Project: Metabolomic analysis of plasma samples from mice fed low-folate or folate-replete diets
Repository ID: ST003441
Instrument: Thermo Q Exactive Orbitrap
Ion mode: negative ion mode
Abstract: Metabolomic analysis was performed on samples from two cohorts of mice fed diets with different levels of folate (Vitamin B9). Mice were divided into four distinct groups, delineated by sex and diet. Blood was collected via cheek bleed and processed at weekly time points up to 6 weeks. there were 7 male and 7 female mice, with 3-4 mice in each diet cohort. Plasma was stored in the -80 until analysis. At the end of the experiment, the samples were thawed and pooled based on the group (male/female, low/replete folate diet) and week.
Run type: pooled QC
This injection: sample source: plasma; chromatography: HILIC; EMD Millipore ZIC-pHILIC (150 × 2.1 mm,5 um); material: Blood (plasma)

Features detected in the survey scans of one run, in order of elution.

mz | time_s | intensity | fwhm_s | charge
170.046 | 558 | 5.8e4 | 6 | -
473.240 | 558 | 5.1e4 | 15 | -
199.098 | 558 | 4.7e4 | 58 | -
82.030 | 558 | 4.2e4 | 15 | -
125.900 | 559 | 4.4e5 | 20 | -
321.081 | 559 | 4.3e5 | 16 | -
319.028 | 559 | 4.2e5 | 12 | -
109.041 | 559 | 3.5e5 | 12 | -
335.096 | 559 | 3.3e5 | 29 | -
79.957 | 559 | 3.2e5 | 5 | -
124.002 | 559 | 2.5e5 | 15 | -
166.018 | 559 | 1.3e5 | 9 | -
488.182 | 559 | 9.2e4 | 12 | -
514.102 | 559 | 9.0e4 | 7 | -
95.976 | 559 | 8.7e4 | 6 | -
291.131 | 559 | 7.9e4 | 7 | -
205.160 | 559 | 6.8e4 | 35 | -
252.055 | 559 | 5.3e4 | 7 | -
181.966 | 559 | 4.7e4 | 8 | -
219.088 | 559 | 3.8e4 | 37 | -
144.046 | 559 | 3.7e4 | 191 | -
309.110 | 560 | 4.5e5 | 12 | -
286.061 | 560 | 4.0e5 | 9 | -
432.130 | 560 | 3.5e5 | 7 | -
460.110 | 560 | 3.3e5 | 7 | -
458.127 | 560 | 2.4e5 | 7 | -
202.073 | 560 | 2.3e5 | 10 | -
188.104 | 560 | 2.1e5 | 12 | -
145.098 | 560 | 1.4e5 | 12 | -
308.033 | 560 | 1.2e5 | 9 | -
438.116 | 560 | 1.1e5 | 7 | 1
253.218 | 560 | 8.1e4 | 21 | -
454.093 | 560 | 7.5e4 | 7 | -
607.108 | 560 | 7.5e4 | 7 | -
397.006 | 560 | 7.2e4 | 7 | -
203.057 | 560 | 7.1e4 | 12 | -
92.022 | 560 | 6.0e4 | 23 | -
174.017 | 562 | 3.2e5 | 20 | -
223.799 | 562 | 2.7e5 | 74 | -
439.056 | 562 | 2.1e5 | 8 | -
142.999 | 562 | 2.1e5 | 10 | -
492.121 | 562 | 1.5e5 | 12 | -
225.796 | 562 | 1.5e5 | 76 | -
870.593 | 562 | 9.7e4 | 91 | -
529.158 | 562 | 7.7e4 | 12 | -
208.986 | 562 | 7.6e4 | 10 | -
455.030 | 562 | 6.0e4 | 6 | -
319.079 | 562 | 6.0e4 | 7 | -
337.091 | 562 | 5.8e4 | 12 | -
491.124 | 562 | 4.9e4 | 10 | -
84.046 | 562 | 4.4e4 | 9 | -
143.108 | 563 | 4.3e5 | 127 | -
239.141 | 563 | 1.1e5 | 113 | -
259.013 | 563 | 9.8e4 | 31 | -
434.125 | 563 | 8.8e4 | 10 | -
248.974 | 563 | 7.1e4 | 56 | -
141.092 | 563 | 6.1e4 | 49 | -
364.039 | 563 | 6.0e4 | 13 | -
201.020 | 563 | 5.7e4 | 9 | -
433.039 | 563 | 5.6e4 | 6 | -
486.023 | 564 | 2.7e5 | 14 | -
468.120 | 564 | 1.7e5 | 14 | -
270.077 | 564 | 1.1e5 | 8 | -
417.062 | 564 | 1.1e5 | 7 | -
396.020 | 564 | 7.5e4 | 14 | -
124.023 | 564 | 6.6e4 | 9 | -
124.017 | 564 | 6.3e4 | 14 | -
284.268 | 564 | 5.7e4 | 48 | -
377.003 | 564 | 5.5e4 | 15 | -
398.004 | 564 | 5.2e4 | 14 | -
303.234 | 564 | 5.2e4 | 71 | -
564.059 | 564 | 3.9e4 | 10 | -
523.030 | 565 | 6.5e4 | 12 | -
169.087 | 565 | 6.4e4 | 51 | -
135.045 | 565 | 6.0e4 | 57 | -
558.985 | 565 | 4.7e4 | 13 | -
81.953 | 565 | 4.6e4 | 12 | -
488.020 | 565 | 4.0e4 | 8 | -
282.253 | 565 | 3.6e4 | 121 | -
286.978 | 566 | 2.2e5 | 19 | -
379.083 | 566 | 1.4e5 | 13 | -
874.103 | 566 | 1.1e5 | 8 | -
336.142 | 566 | 6.9e4 | 9 | -
378.090 | 566 | 6.3e4 | 13 | -
585.126 | 566 | 5.6e4 | 15 | -
336.099 | 566 | 5.4e4 | 16 | -
292.047 | 566 | 3.9e4 | 13 | -
773.064 | 566 | 3.7e4 | 8 | -
543.018 | 567 | 1.8e5 | 14 | -
771.069 | 567 | 1.5e5 | 10 | -
646.052 | 567 | 1.3e5 | 10 | -
461.157 | 567 | 1.2e5 | 9 | -
297.048 | 567 | 9.3e4 | 43 | -
408.045 | 567 | 8.1e4 | 15 | -
316.035 | 567 | 6.8e4 | 13 | -
259.058 | 567 | 6.0e4 | 8 | -
116.935 | 567 | 5.5e4 | 179 | -
485.026 | 567 | 5.3e4 | 13 | -
113.061 | 567 | 4.1e4 | 115 | -
299.026 | 567 | 3.9e4 | 27 | -
